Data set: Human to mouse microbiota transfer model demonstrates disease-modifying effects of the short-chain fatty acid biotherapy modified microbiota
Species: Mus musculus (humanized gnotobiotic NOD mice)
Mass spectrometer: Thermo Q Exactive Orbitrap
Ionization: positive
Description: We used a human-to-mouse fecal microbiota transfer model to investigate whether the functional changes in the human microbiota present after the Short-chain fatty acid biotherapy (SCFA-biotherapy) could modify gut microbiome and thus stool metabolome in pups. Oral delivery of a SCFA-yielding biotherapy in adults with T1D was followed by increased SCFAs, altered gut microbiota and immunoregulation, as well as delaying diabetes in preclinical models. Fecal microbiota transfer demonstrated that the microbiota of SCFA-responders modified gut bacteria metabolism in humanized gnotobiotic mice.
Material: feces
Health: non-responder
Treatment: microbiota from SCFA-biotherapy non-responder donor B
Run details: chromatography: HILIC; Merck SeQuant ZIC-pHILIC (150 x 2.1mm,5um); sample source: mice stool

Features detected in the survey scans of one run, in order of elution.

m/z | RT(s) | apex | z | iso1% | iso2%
351.1547 | 393 | 1.9e6 | - | - | -
249.1265 | 393 | 1.1e6 | - | - | -
246.1237 | 393 | 9.9e5 | - | - | -
425.1925 | 394 | 4.8e6 | 1 | 21 | -
279.1363 | 394 | 3.1e6 | - | - | -
369.1652 | 394 | 1.9e6 | - | - | -
195.1233 | 394 | 1.6e6 | - | - | -
444.2136 | 394 | 1.6e6 | - | - | -
355.1866 | 394 | 1.6e6 | - | - | -
273.1228 | 394 | 1.5e6 | - | - | -
190.0504 | 394 | 1.1e6 | - | - | -
239.1394 | 395 | 2.9e6 | - | - | -
217.1551 | 395 | 2.8e6 | - | - | -
266.1390 | 395 | 1.3e6 | - | - | -
186.1131 | 395 | 1.2e6 | - | - | -
381.1383 | 395 | 1.2e6 | - | - | -
227.1758 | 396 | 1.7e6 | - | - | -
271.1299 | 396 | 1.7e6 | - | - | -
199.1083 | 396 | 1.5e6 | - | - | -
286.1418 | 397 | 1.7e6 | - | - | -
269.1130 | 397 | 1.6e6 | - | - | -
343.1582 | 397 | 1.3e6 | - | - | -
130.1593 | 397 | 1.1e6 | - | - | -
238.0714 | 399 | 2.1e6 | - | - | -
134.0814 | 399 | 1.7e6 | - | - | -
254.1503 | 400 | 1.9e6 | - | - | -
334.1647 | 403 | 1.8e6 | - | - | -
294.0669 | 407 | 4.8e6 | - | - | -
271.1058 | 407 | 1.3e6 | - | - | -
225.0765 | 408 | 2.7e6 | - | - | -
226.1191 | 409 | 1.9e6 | - | - | -
180.0660 | 411 | 9.9e5 | - | - | -
295.0807 | 415 | 1.9e6 | - | - | -
142.0866 | 416 | 2.6e6 | - | - | -
154.0978 | 416 | 1.9e6 | - | - | -
212.1040 | 418 | 1.3e6 | - | - | -
290.1251 | 420 | 1.1e6 | - | - | -
218.0929 | 426 | 1.0e6 | 1 | 24 | -
124.0396 | 437 | 3.3e6 | - | - | -
276.1962 | 444 | 2.1e6 | 1 | 21 | -
410.3272 | 450 | 1.8e6 | - | - | -
651.3613 | 450 | 1.2e6 | - | - | -
144.9825 | 451 | 3.0e6 | - | - | -
401.2080 | 451 | 1.8e6 | - | - | -
146.9807 | 451 | 1.5e6 | - | - | -
257.0716 | 451 | 1.0e6 | - | - | -
195.1233 | 452 | 1.1e6 | - | - | -
281.0924 | 453 | 3.8e6 | - | - | -
453.8461 | 453 | 1.7e6 | - | - | -
524.3720 | 453 | 1.7e6 | - | - | -
245.1865 | 453 | 1.6e6 | - | - | -
622.3133 | 453 | 1.1e6 | - | - | -
553.2950 | 453 | 1.0e6 | - | - | -
231.1708 | 454 | 5.2e6 | 1 | 9 | -
279.1364 | 454 | 3.8e6 | - | - | -
592.3220 | 454 | 3.4e6 | - | - | -
593.3331 | 454 | 2.9e6 | 1 | 41 | -
149.0748 | 454 | 2.0e6 | - | - | -
563.1384 | 454 | 1.5e6 | - | - | -
501.2459 | 454 | 1.3e6 | - | - | -
274.1082 | 454 | 1.2e6 | - | - | -
426.3221 | 455 | 4.3e6 | - | - | -
405.2172 | 455 | 2.5e6 | - | - | -
362.2539 | 455 | 2.4e6 | - | - | -
271.0513 | 455 | 1.6e6 | - | - | -
309.2069 | 455 | 1.3e6 | - | - | -
522.3552 | 455 | 1.2e6 | - | - | -
151.0969 | 455 | 1.1e6 | - | - | -
261.1268 | 455 | 9.9e5 | - | - | -
243.0870 | 455 | 3.9e6 | - | - | -
630.2985 | 455 | 3.3e6 | 1 | 29 | -
640.3276 | 455 | 2.1e6 | - | - | -
452.3222 | 455 | 1.7e6 | - | - | -
325.0921 | 456 | 1.5e6 | - | - | -
165.0550 | 456 | 1.4e6 | - | - | -
379.1025 | 456 | 1.3e6 | - | - | -
86.2071 | 456 | 1.1e6 | - | - | -
332.1138 | 456 | 1.1e6 | - | - | -
496.3404 | 457 | 4.1e6 | - | - | -
310.0916 | 457 | 2.5e6 | - | - | -
701.4947 | 457 | 2.4e6 | - | - | -
379.1507 | 457 | 2.2e6 | - | - | -
338.1607 | 457 | 1.5e6 | - | - | -
405.1656 | 457 | 1.3e6 | - | - | -
236.1123 | 457 | 1.2e6 | - | - | -
310.1290 | 458 | 4.9e6 | - | - | -
370.1495 | 458 | 3.9e6 | - | - | -
250.1921 | 458 | 3.4e6 | - | - | -
362.1238 | 458 | 3.2e6 | - | - | -
350.1232 | 458 | 2.6e6 | - | - | -
356.1706 | 458 | 2.5e6 | - | - | -
364.1390 | 458 | 2.4e6 | - | - | -
321.1447 | 458 | 2.3e6 | - | - | -
316.3217 | 458 | 2.1e6 | - | - | -
366.1550 | 458 | 2.0e6 | - | - | -
466.1722 | 458 | 1.4e6 | - | - | -
437.1932 | 458 | 1.4e6 | - | - | -
447.1778 | 458 | 1.3e6 | - | - | -
380.1718 | 458 | 1.2e6 | - | - | -
367.1864 | 458 | 1.2e6 | - | - | -
397.1135 | 459 | 5.3e6 | 1 | 21 | -
253.0712 | 459 | 5.3e6 | - | - | -
374.2450 | 459 | 5.1e6 | - | - | -
473.2134 | 459 | 5.0e6 | - | - | -
340.1380 | 459 | 4.7e6 | - | - | -
248.1144 | 459 | 4.6e6 | - | - | -
337.1763 | 459 | 4.3e6 | - | - | -
338.1361 | 459 | 4.2e6 | - | - | -
322.1429 | 459 | 4.2e6 | - | - | -
450.1773 | 459 | 3.8e6 | 1 | 45 | -
326.2699 | 459 | 3.7e6 | - | - | -
354.1547 | 459 | 3.7e6 | - | - | -
430.3173 | 459 | 3.6e6 | - | - | -
426.2624 | 459 | 3.5e6 | - | - | -
456.3325 | 459 | 3.4e6 | - | - | -
323.1233 | 459 | 3.4e6 | - | - | -
287.1399 | 459 | 3.3e6 | - | - | -
396.1663 | 459 | 3.1e6 | - | - | -
268.1304 | 459 | 2.9e6 | - | - | -
308.1122 | 459 | 2.9e6 | - | - | -
296.1496 | 459 | 2.8e6 | - | - | -
266.1244 | 459 | 2.7e6 | - | - | -
325.1767 | 459 | 2.7e6 | - | - | -
306.1340 | 459 | 2.6e6 | - | - | -
368.1704 | 459 | 2.6e6 | - | - | -
355.1861 | 459 | 2.6e6 | - | - | -
359.2300 | 459 | 2.5e6 | - | - | -
307.1667 | 459 | 2.4e6 | - | - | -
402.2856 | 459 | 2.3e6 | - | - | -
444.2974 | 459 | 2.3e6 | - | - | -
381.1667 | 459 | 2.2e6 | - | - | -
330.2646 | 459 | 2.2e6 | - | - | -
298.0962 | 459 | 2.2e6 | - | - | -
278.1025 | 459 | 2.1e6 | - | - | -
320.1134 | 459 | 2.1e6 | - | - | -
308.2589 | 459 | 2.1e6 | - | - | -
301.1190 | 459 | 2.1e6 | - | - | -
333.1852 | 459 | 2.1e6 | - | - | -
408.1662 | 459 | 1.9e6 | - | - | -
313.1168 | 459 | 1.9e6 | - | - | -
300.2904 | 459 | 1.9e6 | - | - | -
250.1443 | 459 | 1.8e6 | - | - | -
278.1393 | 459 | 1.7e6 | - | - | -
310.1655 | 459 | 1.7e6 | - | - | -
302.1602 | 459 | 1.7e6 | - | - | -
305.1500 | 459 | 1.6e6 | - | - | -
310.2016 | 459 | 1.6e6 | - | - | -
286.2019 | 459 | 1.6e6 | - | - | -
435.1779 | 459 | 1.6e6 | - | - | -
400.2480 | 459 | 1.5e6 | - | - | -
296.1338 | 459 | 1.5e6 | - | - | -
398.1813 | 459 | 1.5e6 | - | - | -
276.0892 | 459 | 1.5e6 | - | - | -
348.1449 | 459 | 1.5e6 | - | - | -
450.2966 | 459 | 1.4e6 | - | - | -
346.2142 | 459 | 1.4e6 | - | - | -
332.1991 | 459 | 1.4e6 | - | - | -
411.2956 | 459 | 1.4e6 | - | - | -
316.1191 | 459 | 1.2e6 | - | - | -
330.1358 | 459 | 1.1e6 | - | - | -
287.1253 | 459 | 1.1e6 | - | - | -
251.1393 | 459 | 1.1e6 | - | - | -
639.3249 | 460 | 5.2e6 | - | - | -
239.1395 | 460 | 4.8e6 | - | - | -
184.1088 | 460 | 4.6e6 | - | - | -
323.1604 | 460 | 4.4e6 | - | - | -
287.1968 | 460 | 4.1e6 | - | - | -
254.1391 | 460 | 4.0e6 | - | - | -
210.1133 | 460 | 4.0e6 | - | - | -
295.1653 | 460 | 3.8e6 | - | - | -
206.1184 | 460 | 3.6e6 | - | - | -
321.2175 | 460 | 3.2e6 | - | - | -
444.2140 | 460 | 3.2e6 | - | - | -
452.3131 | 460 | 3.2e6 | - | - | -
542.2713 | 460 | 3.1e6 | 1 | 43 | -
317.1138 | 460 | 3.1e6 | - | - | -
302.2092 | 460 | 3.0e6 | - | - | -
217.1554 | 460 | 2.9e6 | - | - | -
334.2381 | 460 | 2.8e6 | - | - | -
336.2533 | 460 | 2.8e6 | - | - | -
372.1658 | 460 | 2.7e6 | - | - | -
329.1139 | 460 | 2.7e6 | - | - | -
224.1287 | 460 | 2.7e6 | - | - | -
409.1656 | 460 | 2.6e6 | - | - | -
466.2917 | 460 | 2.6e6 | - | - | -
384.1651 | 460 | 2.5e6 | - | - | -
361.1397 | 460 | 2.5e6 | - | - | -
363.1550 | 460 | 2.5e6 | - | - | -
366.1299 | 460 | 2.4e6 | - | - | -
336.1438 | 460 | 2.4e6 | - | - | -
460.2911 | 460 | 2.4e6 | - | - | -
350.2084 | 460 | 2.3e6 | - | - | -
262.1078 | 460 | 2.3e6 | - | - | -
286.1283 | 460 | 2.2e6 | - | - | -
428.3013 | 460 | 2.2e6 | - | - | -
283.1290 | 460 | 2.2e6 | - | - | -
541.2674 | 460 | 2.1e6 | - | - | -
378.1190 | 460 | 2.1e6 | - | - | -
432.2429 | 460 | 2.1e6 | - | - | -
293.1497 | 460 | 2.1e6 | - | - | -
209.0928 | 460 | 2.1e6 | - | - | -
288.1930 | 460 | 2.0e6 | - | - | -
334.1291 | 460 | 2.0e6 | - | - | -
220.0976 | 460 | 2.0e6 | - | - | -
513.3005 | 460 | 1.9e6 | - | - | -
266.1393 | 460 | 1.9e6 | - | - | -
434.2574 | 460 | 1.9e6 | - | - | -
277.1188 | 460 | 1.8e6 | - | - | -
333.1452 | 460 | 1.8e6 | - | - | -
304.1187 | 460 | 1.8e6 | - | - | -
395.1820 | 460 | 1.8e6 | - | - | -
140.0710 | 460 | 1.8e6 | - | - | -
345.2139 | 460 | 1.8e6 | - | - | -
468.1872 | 460 | 1.7e6 | - | - | -
308.1489 | 460 | 1.7e6 | - | - | -
364.2234 | 460 | 1.7e6 | - | - | -
423.1780 | 460 | 1.7e6 | - | - | -
366.2036 | 460 | 1.7e6 | - | - | -
300.1927 | 460 | 1.6e6 | - | - | -
336.1927 | 460 | 1.6e6 | - | - | -
550.2941 | 460 | 1.6e6 | - | - | -
397.1632 | 460 | 1.6e6 | - | - | -
360.2748 | 460 | 1.6e6 | - | - | -
375.1562 | 460 | 1.6e6 | - | - | -
496.3046 | 460 | 1.6e6 | - | - | -
258.1459 | 460 | 1.5e6 | - | - | -
275.1611 | 460 | 1.5e6 | - | - | -
389.1710 | 460 | 1.5e6 | - | - | -
448.2812 | 460 | 1.5e6 | - | - | -
256.1542 | 460 | 1.5e6 | - | - | -
317.1504 | 460 | 1.5e6 | - | - | -
416.3380 | 460 | 1.5e6 | - | - | -
347.1609 | 460 | 1.5e6 | - | - | -
424.1607 | 460 | 1.4e6 | - | - | -
299.1601 | 460 | 1.4e6 | - | - | -
270.1463 | 460 | 1.4e6 | - | - | -
253.1552 | 460 | 1.4e6 | - | - | -
320.1621 | 460 | 1.4e6 | - | - | -
212.1286 | 460 | 1.4e6 | - | - | -
290.1392 | 460 | 1.4e6 | - | - | -
242.1396 | 460 | 1.4e6 | - | - | -
511.2862 | 460 | 1.4e6 | - | - | -
352.1890 | 460 | 1.1e6 | - | - | -
330.1170 | 460 | 1.1e6 | - | - | -
378.1556 | 460 | 1.1e6 | - | - | -
259.0818 | 460 | 1.1e6 | - | - | -
127.0505 | 461 | 4.6e6 | - | - | -
325.1385 | 461 | 4.0e6 | - | - | -
339.1542 | 461 | 3.7e6 | - | - | -
280.1178 | 461 | 3.4e6 | - | - | -
484.3032 | 461 | 3.3e6 | - | - | -
292.1180 | 461 | 3.2e6 | - | - | -
443.1615 | 461 | 3.0e6 | - | - | -
153.0663 | 461 | 3.0e6 | - | - | -
282.1330 | 461 | 2.9e6 | - | - | -
335.1602 | 461 | 2.4e6 | - | - | -
208.0976 | 461 | 2.3e6 | - | - | -
227.1510 | 461 | 2.2e6 | - | - | -
200.1401 | 461 | 2.1e6 | - | - | -
218.1393 | 461 | 2.1e6 | - | - | -
365.1716 | 461 | 2.1e6 | - | - | -
350.1738 | 461 | 1.9e6 | - | - | -
263.1396 | 461 | 1.9e6 | - | - | -
369.1670 | 461 | 1.8e6 | - | - | -
396.1292 | 461 | 1.8e6 | - | - | -
276.1234 | 461 | 1.8e6 | - | - | -
309.1802 | 461 | 1.7e6 | - | - | -
178.0869 | 461 | 1.6e6 | - | - | -
343.1295 | 461 | 1.6e6 | - | - | -
421.1623 | 461 | 1.5e6 | - | - | -
464.2039 | 461 | 1.5e6 | - | - | -
449.1924 | 461 | 1.5e6 | - | - | -
407.1814 | 461 | 1.4e6 | - | - | -
228.1346 | 461 | 1.4e6 | - | - | -
174.1131 | 461 | 1.3e6 | - | - | -
272.1494 | 461 | 1.3e6 | - | - | -
200.1290 | 461 | 1.3e6 | - | - | -
411.1783 | 461 | 1.2e6 | - | - | -
440.1927 | 461 | 1.1e6 | - | - | -
124.0760 | 461 | 1.1e6 | - | - | -
262.0943 | 461 | 1.1e6 | - | - | -
248.0927 | 462 | 5.3e6 | - | - | -
252.1236 | 462 | 4.8e6 | - | - | -
193.1230 | 462 | 4.7e6 | - | - | -
327.1545 | 462 | 4.1e6 | - | - | -
255.1342 | 462 | 3.6e6 | - | - | -
341.1705 | 462 | 3.6e6 | - | - | -
353.1706 | 462 | 2.9e6 | - | - | -
255.0868 | 462 | 2.6e6 | - | - | -
253.1802 | 462 | 2.4e6 | - | - | -
322.1280 | 462 | 2.4e6 | - | - | -
264.1235 | 462 | 2.3e6 | - | - | -
452.2410 | 462 | 2.0e6 | - | - | -
344.1335 | 462 | 2.0e6 | - | - | -
366.1772 | 462 | 1.9e6 | - | - | -
337.1398 | 462 | 1.7e6 | - | - | -
304.1877 | 462 | 1.7e6 | - | - | -
319.2025 | 462 | 1.6e6 | - | - | -
511.3292 | 462 | 1.4e6 | - | - | -
448.2327 | 462 | 1.1e6 | - | - | -
240.1350 | 462 | 1.0e6 | - | - | -
269.0662 | 463 | 5.3e6 | - | - | -
296.1128 | 463 | 5.2e6 | - | - | -
218.0931 | 463 | 4.8e6 | - | - | -
367.1500 | 463 | 4.7e6 | - | - | -
318.3008 | 463 | 3.4e6 | - | - | -
230.1392 | 463 | 3.3e6 | - | - | -
186.1132 | 463 | 2.8e6 | - | - | -
338.1225 | 463 | 2.7e6 | - | - | -
284.1268 | 463 | 2.6e6 | - | - | -
156.0660 | 463 | 2.6e6 | - | - | -
222.0774 | 463 | 2.3e6 | - | - | -
263.1035 | 463 | 2.3e6 | - | - | -
368.1331 | 463 | 2.2e6 | - | - | -
316.2853 | 463 | 2.0e6 | - | - | -
395.0980 | 463 | 2.0e6 | - | - | -
415.1274 | 463 | 1.8e6 | - | - | -
299.1732 | 463 | 1.7e6 | - | - | -
327.1069 | 463 | 1.6e6 | - | - | -
258.1233 | 463 | 1.6e6 | - | - | -
467.2047 | 463 | 1.3e6 | - | - | -
394.1499 | 463 | 1.2e6 | - | - | -
154.0871 | 463 | 1.1e6 | - | - | -
410.1448 | 463 | 1.1e6 | - | - | -
283.1084 | 464 | 3.9e6 | - | - | -
295.0799 | 464 | 3.5e6 | - | - | -
197.0928 | 464 | 2.7e6 | - | - | -
358.1495 | 464 | 2.3e6 | - | - | -
330.1542 | 464 | 2.1e6 | - | - | -
260.2591 | 464 | 1.8e6 | - | - | -
373.2740 | 464 | 1.8e6 | - | - | -
232.1549 | 464 | 1.4e6 | - | - | -
371.1933 | 464 | 1.4e6 | - | - | -
272.1259 | 464 | 1.1e6 | - | - | -
252.1348 | 464 | 9.7e5 | - | - | -
408.3117 | 464 | 5.2e6 | 1 | 22 | -
142.0979 | 464 | 4.2e6 | - | - | -
398.1443 | 464 | 3.4e6 | - | - | -
658.1983 | 464 | 2.9e6 | - | - | -
118.0865 | 464 | 1.8e6 | - | - | -
369.1775 | 464 | 1.5e6 | - | - | -
147.0768 | 464 | 1.4e6 | - | - | -
385.2129 | 464 | 1.4e6 | - | - | -
312.1575 | 464 | 1.2e6 | - | - | -
282.1198 | 464 | 1.1e6 | - | - | -
628.1874 | 464 | 1.1e6 | - | - | -
152.0710 | 465 | 5.1e6 | - | - | -
248.1497 | 465 | 3.2e6 | - | - | -
174.1495 | 465 | 2.0e6 | - | - | -
264.1089 | 465 | 1.8e6 | - | - | -
195.0659 | 465 | 1.1e6 | - | - | -
383.2187 | 465 | 1.1e6 | - | - | -
281.0930 | 465 | 1.0e6 | - | - | -
216.1237 | 466 | 3.4e6 | - | - | -
339.1069 | 466 | 2.4e6 | - | - | -
345.1115 | 466 | 2.1e6 | - | - | -
278.1129 | 466 | 1.7e6 | - | - | -
98.0603 | 466 | 1.3e6 | - | - | -
125.0713 | 466 | 9.7e5 | - | - | -
158.0816 | 468 | 4.8e6 | - | - | -
260.0924 | 468 | 2.4e6 | - | - | -
376.1592 | 468 | 1.0e6 | - | - | -
121.0651 | 468 | 1.0e6 | - | - | -
311.1607 | 469 | 5.0e6 | - | - | -
300.1433 | 469 | 2.8e6 | - | - | -
290.1028 | 469 | 1.7e6 | - | - | -
432.1505 | 469 | 1.4e6 | - | - | -
347.1244 | 469 | 1.2e6 | - | - | -
318.1179 | 469 | 1.0e6 | - | - | -
224.1128 | 469 | 9.9e5 | - | - | -
294.1329 | 470 | 4.4e6 | - | - | -
493.1416 | 470 | 2.7e6 | - | - | -
346.1497 | 470 | 2.1e6 | - | - | -
406.1711 | 470 | 1.7e6 | - | - | -
359.1817 | 470 | 1.3e6 | - | - | -
196.0613 | 470 | 1.0e6 | - | - | -
239.1030 | 471 | 2.7e6 | - | - | -
221.0952 | 471 | 2.4e6 | - | - | -
234.0879 | 471 | 2.1e6 | - | - | -
365.1445 | 471 | 1.4e6 | - | - | -
311.0745 | 471 | 1.1e6 | - | - | -
166.0868 | 472 | 2.1e6 | - | - | -
286.1769 | 472 | 1.5e6 | - | - | -
230.1587 | 472 | 1.4e6 | - | - | -
275.1135 | 472 | 1.0e6 | - | - | -
316.1906 | 473 | 3.0e6 | - | - | -
180.1023 | 473 | 1.5e6 | - | - | -
302.1231 | 474 | 4.5e6 | - | - | -
333.1574 | 474 | 2.3e6 | - | - | -
324.1079 | 474 | 1.6e6 | - | - | -
348.1653 | 474 | 1.1e6 | - | - | -
198.0879 | 474 | 4.9e6 | - | - | -
266.1025 | 474 | 3.8e6 | - | - | -
309.1446 | 474 | 2.6e6 | - | - | -
263.0781 | 474 | 1.2e6 | - | - | -
153.0550 | 474 | 1.0e6 | - | - | -
271.0608 | 475 | 5.4e6 | 1 | 22 | -
180.0885 | 475 | 4.2e6 | - | - | -
298.1278 | 475 | 4.1e6 | - | - | -
124.0301 | 475 | 2.8e6 | - | - | -
